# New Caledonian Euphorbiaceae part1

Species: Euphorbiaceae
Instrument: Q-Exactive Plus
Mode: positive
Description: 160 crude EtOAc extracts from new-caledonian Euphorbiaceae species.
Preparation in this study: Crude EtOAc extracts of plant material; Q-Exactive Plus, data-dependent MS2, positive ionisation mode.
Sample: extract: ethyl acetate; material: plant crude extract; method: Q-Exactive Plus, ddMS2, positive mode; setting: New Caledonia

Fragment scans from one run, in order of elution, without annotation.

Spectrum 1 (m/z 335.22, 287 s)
mz = [69.0705, 79.0548, 81.0704, 83.0499, 93.0704, 95.0499, 95.0858, 97.0654, 98.9756, 105.0339, 105.0699, 107.0855, 109.1015, 119.0859, 121.1011, 131.0854, 133.1010, 143.0855, 145.1016, 157.1012, 169.0997, 171.1176, 173.1324, 178.9455, 187.1499, 195.0994, 197.1328, 335.2188]
relInt = [4, 4, 10, 4, 10, 3, 12, 4, 3, 20, 9, 5, 12, 6, 10, 4, 4, 5, 4, 10, 3, 4, 6, 3, 3, 11, 4, 100]

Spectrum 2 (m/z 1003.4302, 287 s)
mz = [145.0259, 145.1012, 161.0961, 185.1326, 201.1275, 203.1436, 213.1275, 219.1378, 231.1381, 241.1201, 249.1485, 271.1307, 273.1092, 301.1409, 302.1443, 319.1512, 331.1516, 332.1549, 361.1623, 391.1728, 392.1759, 453.1885, 454.1928, 513.2098, 514.2117]
relInt = [14, 3, 5, 2, 2, 2, 2, 4, 6, 2, 4, 5, 3, 57, 4, 3, 39, 4, 14, 100, 11, 47, 5, 42, 6]

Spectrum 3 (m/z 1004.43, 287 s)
mz = [121.1010, 143.0853, 145.0259, 161.0959, 185.1316, 191.1063, 201.1271, 203.1425, 213.1270, 219.1386, 231.1386, 249.1490, 271.1294, 273.1091, 301.1407, 302.1439, 319.1505, 331.1511, 332.1556, 361.1615, 362.1649, 391.1725, 392.1758, 453.1880, 454.1921, 513.2090, 514.2119]
relInt = [3, 2, 16, 6, 2, 2, 3, 3, 2, 4, 6, 5, 5, 5, 58, 14, 5, 43, 10, 14, 3, 100, 31, 49, 17, 38, 16]

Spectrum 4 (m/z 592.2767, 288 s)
mz = [83.0498, 93.0704, 103.0546, 107.0859, 109.0653, 114.0917, 119.0491, 119.0858, 127.0756, 131.0493, 131.0855, 132.0523, 137.0600, 143.0857, 145.1014, 147.0805, 159.0808, 161.0964, 183.1170, 187.1124, 201.1279, 211.1122, 219.1383, 229.1227, 245.0940, 247.1327, 297.0761, 307.1538]
relInt = [2, 2, 11, 2, 4, 3, 2, 2, 2, 100, 2, 5, 11, 2, 2, 2, 4, 3, 3, 2, 6, 2, 3, 7, 2, 5, 3, 2]

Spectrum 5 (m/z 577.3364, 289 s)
mz = [81.0702, 93.0316, 149.0572, 161.0571, 177.0885, 189.0887, 193.0838, 203.1043, 219.0990, 229.1197, 230.1239, 245.1145, 245.1514, 247.1298, 257.1510, 259.1307, 261.1095, 261.1463, 277.1408, 311.1625, 313.1772, 327.1929, 329.1713, 345.2034, 361.1989, 395.2178, 411.2504, 413.2295]
relInt = [3, 3, 3, 24, 20, 6, 7, 7, 5, 100, 8, 21, 8, 3, 3, 6, 3, 7, 11, 8, 40, 6, 20, 9, 3, 8, 3, 12]

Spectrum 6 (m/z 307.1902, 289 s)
mz = [57.0342, 67.0549, 69.0704, 79.0547, 81.0703, 83.0496, 91.0545, 93.0703, 95.0858, 105.0701, 107.0494, 107.0858, 109.0651, 111.0444, 119.0858, 121.1013, 127.0754, 131.0856, 133.1012, 135.0804, 137.0597, 145.1015, 147.0804, 159.0800, 159.1167, 161.0960, 183.1166, 201.1277]
relInt = [36, 19, 18, 21, 57, 49, 20, 25, 24, 20, 27, 25, 100, 37, 23, 16, 18, 26, 24, 21, 82, 17, 15, 18, 19, 17, 15, 15]

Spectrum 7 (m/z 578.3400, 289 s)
mz = [95.0859, 149.0576, 159.0782, 161.0572, 162.0612, 165.0887, 175.0734, 177.0887, 189.0884, 193.0833, 203.1040, 229.1200, 230.1233, 245.1149, 245.1512, 259.1298, 261.1471, 277.1403, 313.1770, 314.1811, 327.1933, 329.1720, 330.1745, 345.2040, 347.2190, 395.2187, 413.2324, 414.2354]
relInt = [6, 7, 5, 29, 5, 6, 5, 17, 9, 8, 6, 100, 27, 21, 6, 8, 7, 10, 31, 13, 6, 17, 8, 8, 6, 7, 9, 7]

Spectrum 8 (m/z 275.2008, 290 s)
mz = [55.0549, 67.0548, 69.0705, 79.0547, 81.0704, 83.0859, 91.0546, 93.0703, 95.0859, 105.0701, 107.0857, 109.1014, 119.0857, 121.1013, 131.0854, 133.1012, 135.0808, 135.1169, 145.1012, 147.1167, 149.0959, 157.1007, 159.1167, 161.1323, 173.1324, 229.1950, 257.1898, 275.2006]
relInt = [18, 24, 22, 20, 38, 14, 37, 36, 37, 69, 34, 20, 72, 32, 29, 100, 13, 15, 31, 70, 14, 14, 33, 21, 33, 35, 16, 85]

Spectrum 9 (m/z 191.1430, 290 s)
mz = [61.0113, 69.0705, 71.0498, 81.0703, 91.0546, 93.0702, 95.0495, 95.0859, 105.0702, 107.0858, 109.0649, 109.1014, 119.0857, 121.0650, 121.1013, 131.0856, 133.1012, 135.0806, 135.1167, 145.1010, 147.1168, 149.0961, 149.1324, 150.9508, 158.1087, 173.0968, 173.1324, 191.1430]
relInt = [8, 11, 11, 12, 12, 20, 10, 20, 45, 42, 12, 31, 16, 7, 41, 66, 100, 24, 14, 29, 20, 27, 32, 7, 11, 8, 73, 83]

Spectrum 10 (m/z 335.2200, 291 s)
mz = [67.0547, 69.0704, 79.0547, 81.0703, 91.0545, 93.0702, 95.0494, 95.0860, 98.9757, 105.0339, 105.0701, 107.0857, 109.1012, 119.0858, 121.1011, 123.0801, 131.0856, 133.1015, 135.1165, 143.0857, 145.1010, 147.1163, 157.1008, 159.1169, 173.1321, 197.0119, 221.1147, 335.2188]
relInt = [9, 8, 5, 20, 7, 18, 9, 21, 9, 31, 13, 21, 10, 14, 10, 9, 5, 13, 7, 5, 12, 5, 9, 9, 9, 9, 14, 100]

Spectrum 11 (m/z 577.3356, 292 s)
mz = [93.0313, 106.0392, 109.0261, 135.0417, 161.0569, 163.0737, 175.0731, 177.0886, 189.0889, 193.0833, 203.1042, 219.0992, 229.1198, 243.1361, 245.1152, 245.1499, 259.1300, 261.1100, 261.1462, 273.1446, 277.1408, 313.1767, 327.1933, 329.1722, 343.1888, 395.2167, 411.2513, 413.2295]
relInt = [5, 6, 4, 4, 65, 4, 6, 21, 6, 30, 18, 5, 100, 6, 39, 5, 13, 13, 15, 5, 17, 22, 6, 29, 4, 7, 14, 19]

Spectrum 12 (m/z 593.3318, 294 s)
mz = [149.0570, 161.0572, 163.0731, 175.0729, 189.0886, 193.0838, 203.1040, 229.1198, 230.1233, 245.1147, 259.1305, 261.1100, 297.0749, 311.1621, 327.0853, 327.1919, 329.1721, 330.1740, 395.2185, 429.2232]
relInt = [3, 19, 2, 2, 4, 4, 4, 100, 8, 5, 2, 6, 2, 7, 2, 2, 19, 2, 3, 3]

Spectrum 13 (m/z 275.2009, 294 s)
mz = [55.0550, 67.0549, 69.0706, 79.0549, 81.0705, 83.0862, 91.0548, 93.0703, 95.0860, 105.0703, 107.0859, 109.1015, 117.0702, 119.0858, 121.1013, 131.0857, 133.1014, 135.0806, 135.1168, 145.1013, 147.1169, 157.1014, 159.1170, 161.1328, 171.1172, 173.1329, 257.1892, 275.2009]
relInt = [25, 25, 31, 22, 44, 17, 45, 33, 40, 75, 35, 24, 13, 84, 24, 29, 100, 12, 13, 36, 75, 12, 32, 25, 13, 17, 16, 100]

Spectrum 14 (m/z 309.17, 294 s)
mz = [55.0549, 67.0548, 69.0705, 79.0547, 81.0704, 83.0497, 93.0702, 95.0858, 97.1015, 105.0701, 107.0494, 107.0857, 109.1014, 119.0857, 121.1013, 123.0804, 133.1012, 135.0805, 145.1012, 147.1167, 159.1167, 161.0965, 163.1115, 173.0961, 187.1481, 205.1586, 215.1429, 233.1535]
relInt = [32, 44, 54, 40, 76, 43, 66, 78, 35, 46, 44, 76, 47, 58, 58, 50, 58, 46, 76, 32, 46, 36, 41, 37, 70, 33, 100, 51]

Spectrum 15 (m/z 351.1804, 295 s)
mz = [67.0549, 69.0705, 79.0547, 81.0704, 91.0547, 93.0703, 95.0859, 105.0702, 107.0858, 109.1015, 119.0857, 121.1013, 131.0856, 133.1012, 135.1168, 143.0856, 145.1012, 147.1168, 149.1326, 157.1010, 159.1168, 161.1324, 173.0961, 185.1324, 191.1064, 203.1430, 231.1379, 259.2057]
relInt = [49, 30, 44, 80, 35, 100, 65, 78, 82, 31, 77, 71, 53, 82, 80, 43, 95, 79, 36, 34, 43, 56, 84, 53, 32, 40, 31, 85]

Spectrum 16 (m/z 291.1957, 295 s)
mz = [55.0549, 67.0548, 69.0705, 79.0548, 81.0704, 91.0548, 93.0703, 95.0496, 95.0859, 105.0703, 107.0495, 107.0859, 109.0650, 109.1014, 119.0857, 121.1014, 131.0856, 133.1014, 135.0805, 143.0854, 145.1012, 147.0803, 149.0963, 161.0963, 163.1119, 185.1323, 273.1852, 291.1949]
relInt = [32, 41, 41, 41, 80, 36, 61, 35, 49, 52, 32, 61, 42, 32, 71, 33, 56, 43, 71, 45, 77, 58, 36, 42, 32, 41, 33, 100]

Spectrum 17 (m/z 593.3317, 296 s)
mz = [80.0238, 105.0338, 106.0387, 149.0572, 159.0782, 161.0574, 162.0605, 175.0732, 177.0876, 189.0887, 191.1044, 193.0838, 203.1040, 217.1204, 229.1200, 230.1233, 243.1353, 245.1147, 257.1509, 259.1306, 261.1095, 311.1626, 312.1643, 327.1910, 329.1726, 330.1756, 395.2176, 429.2256]
relInt = [5, 10, 6, 6, 6, 87, 11, 8, 5, 10, 4, 21, 10, 4, 100, 21, 6, 10, 6, 5, 15, 21, 7, 9, 46, 20, 5, 5]

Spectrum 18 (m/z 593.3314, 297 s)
mz = [105.0339, 106.0398, 109.0265, 123.0423, 149.0580, 159.0786, 161.0576, 175.0735, 189.0893, 193.0841, 203.1050, 229.1201, 229.1415, 230.1240, 243.1360, 245.1154, 257.1517, 259.1318, 261.1103, 261.1470, 285.1457, 293.1371, 303.1580, 311.1617, 327.1933, 329.1731, 395.2196, 429.2235]
relInt = [11, 6, 5, 6, 4, 4, 84, 10, 20, 42, 6, 100, 5, 6, 9, 12, 11, 23, 27, 18, 5, 4, 4, 22, 14, 62, 9, 5]

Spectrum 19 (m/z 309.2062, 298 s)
mz = [57.0342, 67.0549, 69.0705, 71.0862, 79.0547, 81.0705, 83.0861, 93.0704, 95.0496, 95.0860, 99.0810, 105.0702, 107.0494, 107.0858, 109.0651, 109.1012, 119.0858, 121.1015, 123.0807, 133.1009, 145.1011, 149.0960, 151.1116, 175.1116, 179.1063, 193.1223, 245.1902, 291.1944]
relInt = [20, 27, 27, 100, 22, 66, 21, 43, 40, 52, 79, 21, 19, 39, 23, 24, 26, 20, 26, 26, 21, 18, 40, 25, 36, 36, 24, 25]

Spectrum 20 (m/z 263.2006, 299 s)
mz = [55.0550, 67.0549, 69.0705, 79.0548, 81.0704, 83.0860, 91.0547, 93.0703, 95.0859, 97.1013, 105.0702, 107.0858, 109.0648, 109.1015, 119.0857, 121.1013, 122.1048, 131.0856, 133.1012, 135.1169, 145.1013, 147.1167, 149.0961, 149.1325, 159.1165, 161.1324, 171.1168, 263.2014]
relInt = [18, 24, 18, 56, 38, 16, 14, 100, 38, 6, 19, 74, 6, 18, 17, 74, 5, 7, 18, 58, 7, 18, 6, 22, 5, 11, 6, 15]

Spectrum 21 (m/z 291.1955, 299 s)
mz = [57.0342, 67.0549, 71.0862, 79.0547, 81.0704, 85.0652, 91.0547, 93.0703, 95.0496, 95.0860, 99.0808, 105.0704, 107.0494, 107.0859, 109.0651, 119.0857, 131.0858, 133.1013, 135.0805, 145.1015, 149.0962, 151.1119, 161.0960, 175.1116, 193.1225, 245.1905, 273.1856, 291.1954]
relInt = [34, 21, 82, 18, 30, 17, 18, 23, 22, 37, 64, 25, 22, 30, 33, 23, 24, 19, 48, 23, 21, 28, 17, 20, 26, 21, 17, 100]

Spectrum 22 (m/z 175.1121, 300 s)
mz = [67.0550, 81.0705, 91.0545, 93.0704, 105.0703, 119.0495, 119.0859, 121.0651, 129.0699, 131.0858, 133.0650, 133.1013, 135.0805, 142.0779, 145.0650, 145.1012, 146.0728, 147.0806, 147.1169, 148.0840, 157.1014, 160.0885, 161.0915, 173.0962, 175.1120]
relInt = [1, 1, 1, 1, 7, 1, 4, 6, 1, 1, 6, 2, 1, 4, 1, 1, 3, 11, 7, 1, 7, 12, 1, 2, 100]

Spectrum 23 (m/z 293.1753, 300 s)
mz = [59.0500, 93.0705, 95.0860, 105.0703, 107.0859, 109.0652, 119.0859, 121.0653, 121.1017, 131.0859, 133.1018, 135.0806, 145.1015, 147.1171, 149.0965, 151.1119, 157.1016, 159.1172, 163.1120, 173.0964, 173.1327, 175.1121, 187.1486, 191.1070, 191.1433, 205.1590, 215.1435, 233.1540]
relInt = [17, 17, 18, 23, 26, 18, 24, 23, 91, 26, 23, 30, 56, 33, 33, 16, 70, 45, 49, 34, 31, 50, 41, 58, 17, 33, 47, 100]

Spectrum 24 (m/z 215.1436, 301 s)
mz = [57.0708, 69.0705, 93.0705, 105.0703, 107.0861, 117.0704, 119.0862, 121.0653, 131.0859, 143.0856, 145.1015, 155.0859, 157.1016, 159.0807, 159.1170, 169.1010, 171.1171, 172.1247, 173.0964, 173.1327, 174.0996, 182.1094, 186.1041, 187.1121, 187.1484, 197.1329, 200.1202, 215.1435]
relInt = [4, 4, 6, 4, 4, 3, 5, 3, 14, 4, 37, 6, 12, 14, 11, 4, 7, 4, 35, 19, 4, 5, 4, 6, 18, 11, 8, 100]

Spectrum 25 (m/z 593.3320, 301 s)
mz = [59.0501, 93.0321, 106.0398, 107.0865, 109.0266, 123.0421, 133.0630, 157.1018, 161.0580, 175.0743, 189.0893, 191.0687, 191.1056, 193.0844, 203.1054, 215.1056, 219.1006, 229.1207, 243.1012, 243.1370, 245.1164, 257.1522, 259.1315, 261.1111, 261.1476, 293.1372, 327.1946, 329.1737]
relInt = [5, 6, 5, 4, 4, 12, 12, 4, 100, 14, 19, 5, 12, 75, 7, 5, 4, 52, 5, 15, 17, 7, 47, 30, 23, 5, 5, 14]

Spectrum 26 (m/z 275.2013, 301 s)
mz = [55.0552, 67.0552, 69.0708, 79.0551, 81.0708, 83.0865, 91.0550, 93.0707, 95.0864, 105.0707, 107.0864, 109.1021, 117.0706, 119.0863, 121.1019, 131.0862, 133.1019, 135.1174, 145.1019, 147.1174, 157.1019, 159.1176, 161.1331, 173.0968, 173.1334, 215.1442, 233.1547, 275.2017]
relInt = [21, 20, 25, 14, 30, 21, 43, 27, 33, 73, 26, 14, 16, 100, 19, 19, 63, 13, 53, 82, 14, 43, 36, 13, 17, 26, 24, 77]

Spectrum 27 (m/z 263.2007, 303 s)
mz = [55.0550, 67.0549, 69.0705, 79.0548, 81.0704, 83.0861, 91.0548, 93.0703, 95.0860, 97.1015, 105.0703, 107.0859, 109.1014, 119.0857, 121.1014, 122.1043, 131.0855, 133.1014, 135.1169, 145.1012, 147.1170, 149.1325, 159.1169, 161.0964, 161.1326, 171.1174, 221.1538, 263.2009]
relInt = [15, 28, 20, 54, 34, 15, 12, 100, 32, 6, 15, 66, 18, 18, 68, 5, 7, 20, 67, 7, 19, 25, 5, 5, 10, 6, 5, 14]

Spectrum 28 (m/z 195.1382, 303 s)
mz = [55.0550, 67.0549, 69.0706, 71.0499, 79.0548, 81.0341, 81.0704, 83.0497, 83.0861, 91.0547, 93.0704, 95.0496, 95.0860, 97.0652, 105.0702, 107.0859, 111.0808, 117.0701, 121.0651, 121.1015, 131.0856, 133.1013, 135.0808, 135.1170, 149.1326, 159.1170, 177.1275, 195.1383]
relInt = [11, 54, 17, 8, 35, 48, 100, 25, 12, 25, 68, 10, 52, 18, 10, 32, 8, 16, 20, 14, 17, 31, 10, 53, 28, 25, 23, 25]

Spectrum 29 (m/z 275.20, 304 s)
mz = [55.0550, 67.0549, 69.0705, 79.0547, 81.0704, 83.0860, 91.0547, 93.0703, 95.0860, 105.0702, 107.0859, 109.0650, 109.1015, 117.0701, 119.0858, 121.1014, 131.0855, 133.1013, 135.0806, 135.1169, 145.1013, 147.1168, 159.1168, 161.1325, 173.1324, 183.1174, 257.1904, 275.2007]
relInt = [22, 26, 29, 24, 40, 20, 49, 41, 38, 85, 36, 10, 19, 16, 100, 26, 24, 84, 10, 24, 32, 94, 35, 35, 16, 11, 11, 77]

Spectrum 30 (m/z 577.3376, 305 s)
mz = [81.0703, 93.0702, 107.0856, 121.1012, 161.0571, 177.0890, 189.0878, 193.0836, 229.1197, 230.1234, 233.1144, 243.1355, 245.1147, 245.1516, 247.1306, 261.1095, 273.1459, 277.1405, 287.1616, 313.1771, 314.1801, 327.1917, 329.1721, 345.2032, 381.2044, 395.2181, 411.2487, 413.2300]
relInt = [4, 4, 4, 2, 15, 7, 4, 5, 62, 4, 5, 5, 21, 5, 6, 5, 4, 4, 2, 100, 12, 4, 8, 8, 4, 8, 7, 18]
